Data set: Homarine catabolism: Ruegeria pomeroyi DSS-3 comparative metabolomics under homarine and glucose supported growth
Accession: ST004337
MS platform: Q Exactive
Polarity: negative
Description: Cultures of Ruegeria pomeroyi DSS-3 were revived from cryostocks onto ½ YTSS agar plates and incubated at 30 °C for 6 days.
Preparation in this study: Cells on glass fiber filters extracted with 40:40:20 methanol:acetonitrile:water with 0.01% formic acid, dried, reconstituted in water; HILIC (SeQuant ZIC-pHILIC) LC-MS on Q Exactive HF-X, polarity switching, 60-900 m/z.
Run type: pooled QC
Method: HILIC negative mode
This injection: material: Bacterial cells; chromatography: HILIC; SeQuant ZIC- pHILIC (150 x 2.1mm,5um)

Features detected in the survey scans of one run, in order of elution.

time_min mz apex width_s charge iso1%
2.52 72.9918 4.4e4 10 - -
2.54 250.1447 4.5e4 18 - -
2.54 122.0236 4.0e4 15 - -
2.55 68.0241 5.0e4 8 - -
2.55 157.0113 4.9e4 14 - -
2.55 115.0057 4.7e4 8 - -
2.55 93.0446 3.8e4 35 - -
2.57 95.0239 2.2e5 10 - -
2.57 214.0802 1.6e5 135 - -
2.57 121.0396 1.3e5 9 - -
2.57 160.0620 8.4e4 21 - -
2.57 200.0936 8.2e4 8 - -
2.57 137.0346 8.1e4 20 - -
2.57 123.0188 7.5e4 14 - -
2.57 98.0348 7.1e4 13 - -
2.57 133.0396 7.0e4 17 - -
2.57 164.0457 6.5e4 9 - -
2.57 126.0297 5.1e4 11 - -
2.57 164.0820 4.8e4 12 - -
2.58 78.9177 5.3e4 32 - -
2.58 80.9156 5.2e4 72 - -
2.58 283.6374 4.2e4 99 - -
2.60 90.0085 1.3e5 15 - -
2.60 92.0493 1.1e5 38 - -
2.60 133.0590 6.8e4 55 - -
2.60 195.9053 5.4e4 39 - -
2.60 123.9010 5.2e4 10 - -
2.60 132.0192 4.4e4 7 - -
2.60 140.9851 4.2e4 57 - -
2.60 146.0237 3.9e4 10 - -
2.62 210.0590 1.9e5 22 - -
2.62 93.0082 1.4e5 10 - -
2.65 216.0885 5.0e4 7 - -
2.66 120.0556 3.5e5 8 - -
2.66 123.0665 1.0e5 16 - -
2.66 119.0603 9.2e4 10 - -
2.66 92.0323 5.5e4 8 - -
2.66 152.0456 5.2e4 32 - -
2.66 150.0300 4.9e4 29 - -
2.66 114.9332 4.1e4 18 - -
2.68 82.9597 5.3e4 14 - -
2.68 203.0934 5.2e4 14 - -
2.68 93.0195 4.8e4 10 - -
2.69 226.9780 5.7e4 20 - -
2.69 206.1625 4.3e4 22 - -
2.71 171.1017 4.7e4 12 - -
2.72 72.0079 7.2e4 38 - -
2.74 61.0256 4.0e4 13 - -
2.76 233.9239 4.8e4 16 - -
2.76 258.9212 4.4e4 41 - -
2.76 61.0048 3.8e4 10 - -
2.77 156.9432 5.9e4 28 - -
2.77 134.9720 4.7e4 33 - -
2.79 61.0173 1.3e5 11 - -
2.79 248.0799 4.6e4 17 - -
2.79 115.0057 4.0e4 26 - -
2.80 111.0188 1.1e5 36 - -
2.80 128.0091 7.6e4 69 - -
2.80 311.9016 3.9e4 7 - -
2.82 84.0079 1.2e5 122 - -
2.82 118.0036 3.9e4 28 - -
2.85 61.0167 2.3e5 12 - -
2.85 132.0193 4.2e4 14 - -
2.87 216.0887 4.7e4 21 - -
2.88 159.0668 2.1e5 10 - -
2.88 122.0349 2.0e5 17 - -
2.88 107.0239 1.8e5 10 - -
2.88 98.0235 1.5e5 82 - -
2.88 90.0086 1.2e5 15 - -
2.88 76.9868 1.1e5 26 - -
2.88 202.0729 8.4e4 9 - -
2.88 161.0460 8.3e4 20 - -
2.88 203.0933 4.7e4 21 - -
2.90 136.0506 2.7e5 11 - -
2.90 186.0778 2.2e5 10 - -
2.90 144.0557 1.4e5 8 - -
2.90 146.0715 1.4e5 13 - -
2.90 146.0350 7.9e4 16 - -
2.90 200.0937 7.4e4 62 - -
2.90 119.0239 7.0e4 14 - -
2.90 164.0820 6.1e4 10 - -
2.90 195.9053 4.9e4 9 - -
2.90 134.0587 4.8e4 11 - -
2.91 121.0508 3.9e5 17 - -
2.91 130.0400 3.8e5 14 - -
2.91 133.0509 3.3e5 19 - -
2.91 134.0349 3.0e5 34 - -
2.91 118.0399 2.8e5 13 - -
2.91 123.0553 2.8e5 52 - -
2.91 148.0506 2.5e5 9 - -
2.91 171.0668 2.5e5 8 - -
2.91 157.0511 2.4e5 17 - -
2.91 150.0663 2.3e5 11 - -
2.91 138.0663 1.9e5 9 - -
2.91 162.0665 1.8e5 8 - -
2.91 189.0775 1.6e5 6 - -
2.91 134.0713 1.5e5 8 - -
2.91 173.0824 1.5e5 20 - -
2.91 175.0618 1.4e5 53 - -
2.91 97.0395 1.3e5 28 - -
